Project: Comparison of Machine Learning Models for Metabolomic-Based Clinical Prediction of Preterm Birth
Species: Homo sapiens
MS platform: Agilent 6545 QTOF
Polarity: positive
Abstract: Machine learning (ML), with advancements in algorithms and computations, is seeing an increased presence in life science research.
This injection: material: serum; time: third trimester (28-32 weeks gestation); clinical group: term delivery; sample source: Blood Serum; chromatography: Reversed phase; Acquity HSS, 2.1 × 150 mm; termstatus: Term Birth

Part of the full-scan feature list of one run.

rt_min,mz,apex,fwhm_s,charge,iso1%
7.70,181.123,7.8e2,4,-,-
7.70,203.104,1.3e3,4,-,-
7.70,206.117,8.7e2,4,-,-
7.71,125.986,2.8e3,134,-,-
7.71,343.295,7.1e2,3,-,-
7.71,280.160,5.7e2,5,-,-
7.71,297.130,5.7e2,5,-,-
7.72,285.258,1.1e3,3,-,-
7.72,253.140,2.7e3,4,1,13
7.72,231.063,1.1e3,4,-,-
7.72,163.039,4.6e2,3,-,-
7.73,268.188,1.5e3,9,-,-
7.73,237.146,1.2e3,5,-,-
7.74,297.166,5.0e2,13,-,-
7.74,271.190,1.9e3,3,1,25
7.74,289.201,1.7e3,3,-,-
7.74,164.078,5.2e2,2,-,-
7.74,88.932,4.0e2,20,-,-
7.75,184.591,8.0e2,3,-,-
7.75,333.165,7.5e2,6,-,-
7.75,90.008,6.1e2,28,-,-
7.75,162.127,5.2e2,4,-,-
7.76,180.102,4.8e2,3,-,-
7.76,213.128,8.5e2,4,-,-
7.76,223.167,4.7e2,5,-,-
7.77,329.194,4.5e2,4,-,-
7.79,316.187,4.7e2,3,-,-
7.81,281.172,1.3e3,13,-,-
7.82,172.169,1.1e3,4,-,-
7.83,242.284,8.4e2,4,-,-
7.83,405.188,1.4e3,4,-,-
7.83,177.007,4.3e2,28,-,-
7.83,208.066,4.1e2,3,-,-
7.84,214.253,8.4e2,6,-,-
7.84,119.067,4.4e2,3,-,-
7.84,180.136,1.7e3,4,-,-
7.84,351.215,1.1e3,4,-,-
7.85,109.101,6.0e2,5,-,-
7.86,253.178,2.5e3,3,1,18
7.86,391.208,2.0e3,4,1,20
7.86,224.604,4.7e2,3,-,-
7.86,443.262,4.6e2,2,-,-
7.86,483.255,1.3e3,3,1,22
7.86,250.114,5.2e2,2,-,-
7.87,230.248,2.5e3,5,1,16
7.87,251.125,1.0e3,6,-,-
7.87,535.338,1.1e3,11,1,26
7.87,411.198,8.6e2,4,-,-
7.88,247.167,5.1e2,3,-,-
7.88,431.261,1.4e3,6,1,22
7.88,557.339,6.9e2,9,2,61
7.88,340.283,4.9e2,4,-,-
7.89,228.268,1.3e3,7,-,-
7.89,337.161,6.3e2,5,-,-
7.89,262.178,5.9e2,4,-,-
7.89,623.390,4.4e2,12,-,-
7.90,601.365,4.4e2,11,-,-
7.91,491.314,1.3e3,12,1,24
7.91,359.239,8.2e2,9,-,-
7.92,403.265,1.9e3,12,-,-
7.92,503.318,1.4e3,7,1,23
7.92,322.200,4.1e2,2,-,-
7.93,447.290,1.9e3,10,1,22
7.93,535.827,4.4e2,9,-,-
7.93,513.313,8.2e2,10,2,58
7.93,115.963,5.8e2,244,-,-
7.94,315.213,9.9e2,4,-,-
7.94,579.364,7.2e2,12,-,-
7.94,162.039,5.3e2,3,-,-
7.94,491.802,5.1e2,10,-,-
7.95,178.014,2.7e3,4,2,21
7.95,239.162,1.7e3,4,-,-
7.95,238.021,1.5e3,3,2,36
7.95,302.999,1.2e3,3,-,-
7.95,180.963,8.8e2,4,-,-
7.95,459.068,7.2e2,3,-,-
7.95,175.025,6.2e2,3,-,-
7.95,150.513,6.1e2,4,-,-
7.95,347.040,5.1e2,1,-,-
7.95,469.788,4.7e2,12,-,-
7.95,443.231,4.5e2,4,-,-
7.95,90.976,4.2e2,22,-,-
7.95,180.012,4.1e2,4,-,-
7.95,219.048,1.8e3,4,-,-
7.95,258.534,1.5e3,3,2,32
7.95,150.016,1.3e3,4,-,-
7.95,321.166,8.2e2,4,-,-
7.95,129.001,7.6e2,4,-,-
7.95,171.027,4.9e2,3,-,-
7.96,236.074,8.5e2,4,-,-
7.96,158.519,8.3e2,4,-,-
7.96,339.177,6.8e2,4,-,-
7.96,447.775,4.9e2,12,-,-
7.97,179.014,9.7e2,4,-,-
7.97,328.151,4.1e2,2,-,-
7.97,303.156,1.1e3,4,-,-
7.97,213.128,4.6e2,2,-,-
7.98,247.177,6.0e2,3,-,-
7.98,423.179,4.3e2,3,-,-
7.98,385.221,1.6e3,4,1,23
7.98,469.287,1.0e3,9,-,-
7.99,225.196,2.0e3,4,-,-
7.99,212.089,8.2e2,4,-,-
7.99,379.208,7.3e2,4,-,-
7.99,277.141,2.8e3,7,1,17
7.99,172.169,2.0e3,4,-,-
8.00,425.261,9.0e2,9,2,44
8.01,273.146,1.0e3,6,-,-
8.02,251.162,6.7e2,5,-,-
8.03,249.146,2.2e3,10,-,-
8.03,265.104,4.1e2,4,-,-
8.03,243.137,5.8e2,8,-,-
8.04,221.151,2.7e3,8,1,15
8.04,385.138,8.2e2,4,-,-
8.05,247.130,1.2e3,5,-,-
8.05,225.148,5.7e2,3,-,-
8.06,275.161,9.2e2,8,-,-
8.06,223.130,6.4e2,6,-,-
8.07,132.004,1.3e3,88,-,-
8.08,142.976,8.3e2,93,-,-
8.08,209.154,5.3e2,5,-,-
8.09,261.110,5.6e2,6,-,-
8.10,84.959,1.5e3,134,-,-
8.10,307.187,1.1e3,4,-,-
8.11,212.088,1.6e3,4,2,21
8.11,178.122,1.2e3,4,-,-
8.11,402.248,7.3e2,4,-,-
8.11,403.251,5.4e2,6,-,-
8.11,385.221,1.7e3,4,1,22
8.11,367.210,1.4e3,4,-,-
8.11,232.601,6.1e2,3,-,-
8.13,425.214,1.3e3,4,-,-
8.13,265.104,6.1e2,6,-,-
8.14,271.130,5.7e2,5,-,-
8.15,266.175,4.2e2,8,-,-
8.15,325.161,8.6e2,16,-,-
8.15,305.172,6.0e2,8,-,-
8.15,89.008,4.1e2,3,-,-
8.16,265.141,7.5e2,8,-,-
8.16,337.161,6.3e2,8,-,-
8.17,307.151,6.5e2,13,-,-
8.18,369.224,2.1e3,4,1,16
8.19,305.208,6.9e2,5,-,-
8.19,183.069,4.6e2,3,-,-
8.19,299.182,2.3e3,4,1,12
8.19,257.071,6.0e2,4,-,-
8.19,230.114,5.3e2,3,-,-
8.20,285.066,1.2e3,3,-,-
8.20,224.096,5.6e2,3,-,-
8.20,160.957,7.4e2,87,-,-
8.20,353.156,7.0e2,4,-,-
8.20,472.302,6.9e2,3,-,-
8.20,608.375,5.0e2,10,-,-
8.20,607.396,5.0e2,8,-,-
8.21,302.305,2.4e3,4,1,16
8.21,179.143,1.0e3,4,-,-
8.21,240.068,4.7e2,2,-,-
8.21,265.177,1.1e3,5,-,-
8.22,223.167,5.6e2,11,-,-
8.22,183.175,5.0e2,9,-,-
8.23,219.136,1.7e3,4,-,-
8.23,309.130,1.1e3,4,-,-
8.23,606.382,1.0e3,6,-,-
8.24,564.378,1.3e3,8,-,-
8.24,253.141,8.0e2,5,-,-
8.24,586.360,5.8e2,10,2,69
8.24,155.570,4.4e2,3,-,-
8.25,176.142,1.1e3,4,-,-
8.25,558.420,5.6e2,8,-,-
8.25,213.148,5.0e2,4,-,-
8.25,405.188,2.8e3,4,1,20
8.25,323.146,5.9e2,7,-,-
8.25,275.123,5.7e2,4,-,-
8.25,177.007,4.3e2,42,-,-
8.26,387.179,1.0e3,3,-,-
8.26,343.208,8.3e2,5,-,-
8.26,404.206,7.1e2,3,-,-
8.26,316.187,4.6e2,2,-,-
8.26,425.135,6.8e2,4,-,-
8.27,564.347,5.9e2,12,-,-
8.28,291.205,5.8e2,3,-,-
8.29,101.949,9.0e2,114,-,-
8.29,262.178,7.7e2,4,-,-
8.29,269.208,6.2e2,3,-,-
8.29,542.334,6.6e2,11,2,60
8.30,285.206,2.6e3,3,1,15
8.30,303.216,1.9e3,3,1,19
8.30,259.131,1.5e3,8,-,-
8.30,347.180,6.6e2,4,-,-
8.30,171.086,6.0e2,4,-,-
8.30,191.599,7.7e2,4,-,-
8.31,520.321,7.4e2,12,-,-
8.31,349.161,4.5e2,9,-,-
8.31,126.075,5.3e2,4,-,-
8.32,253.178,1.0e3,7,-,-
8.32,249.146,4.5e2,5,-,-
8.33,61.007,8.5e2,56,-,-
8.33,280.189,6.5e2,5,-,-
8.33,105.562,4.5e2,3,-,-
8.34,198.186,8.9e2,3,-,-
